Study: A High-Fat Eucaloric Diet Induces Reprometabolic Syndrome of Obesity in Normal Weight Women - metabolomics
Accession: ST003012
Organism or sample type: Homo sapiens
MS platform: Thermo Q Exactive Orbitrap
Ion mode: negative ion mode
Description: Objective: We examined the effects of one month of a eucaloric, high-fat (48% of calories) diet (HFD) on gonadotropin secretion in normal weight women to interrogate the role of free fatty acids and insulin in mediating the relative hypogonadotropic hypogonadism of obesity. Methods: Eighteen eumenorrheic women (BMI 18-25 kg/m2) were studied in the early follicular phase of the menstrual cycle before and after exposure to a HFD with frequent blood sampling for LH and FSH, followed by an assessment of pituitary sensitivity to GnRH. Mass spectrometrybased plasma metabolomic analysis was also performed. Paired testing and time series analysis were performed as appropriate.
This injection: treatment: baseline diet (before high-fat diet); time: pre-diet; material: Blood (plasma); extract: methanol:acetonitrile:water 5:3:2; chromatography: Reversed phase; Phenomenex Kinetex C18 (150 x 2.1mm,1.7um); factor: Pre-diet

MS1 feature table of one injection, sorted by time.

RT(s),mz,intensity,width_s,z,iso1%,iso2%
65,111.055,2.6e4,45,-,-,-
65,168.041,2.6e4,36,-,-,-
65,107.043,2.6e4,20,-,-,-
65,145.051,2.5e4,16,-,-,-
65,156.998,2.5e4,48,-,-,-
65,66.008,2.2e4,45,-,-,-
65,112.014,2.1e4,16,-,-,-
65,197.903,2.1e4,39,-,-,-
65,69.016,2.0e4,48,-,-,-
65,161.011,2.0e4,26,-,-,-
65,149.936,2.0e4,36,-,-,-
65,113.071,1.8e4,18,-,-,-
65,180.041,1.8e4,37,-,-,-
65,92.973,1.7e4,11,-,-,-
65,149.035,1.6e4,34,-,-,-
65,67.029,1.4e4,45,-,-,-
65,192.928,1.4e4,37,-,-,-
65,207.942,1.3e4,36,-,-,-
65,121.003,1.3e4,39,-,-,-
65,126.038,1.3e4,33,-,-,-
65,89.013,1.2e4,39,-,-,-
65,242.911,1.2e4,33,-,-,-
65,113.988,1.1e4,29,-,-,-
65,108.027,1.1e4,9,-,-,-
65,205.073,1.1e4,33,-,-,-
65,132.019,1.0e4,19,-,-,-
65,157.005,9.9e3,8,-,-,-
66,114.933,3.7e5,45,-,-,-
66,76.969,2.0e5,43,-,-,-
66,174.954,1.2e5,39,-,-,-
66,138.030,6.4e4,36,-,-,-
66,232.979,5.3e4,38,-,-,-
66,165.041,5.0e4,11,-,-,-
66,112.003,4.0e4,36,-,-,-
66,137.046,3.5e4,18,-,-,-
66,242.873,3.1e4,47,-,-,-
66,110.974,3.0e4,33,-,-,-
66,139.014,2.9e4,33,-,-,-
66,169.061,2.6e4,32,-,-,-
66,196.885,2.5e4,40,-,-,-
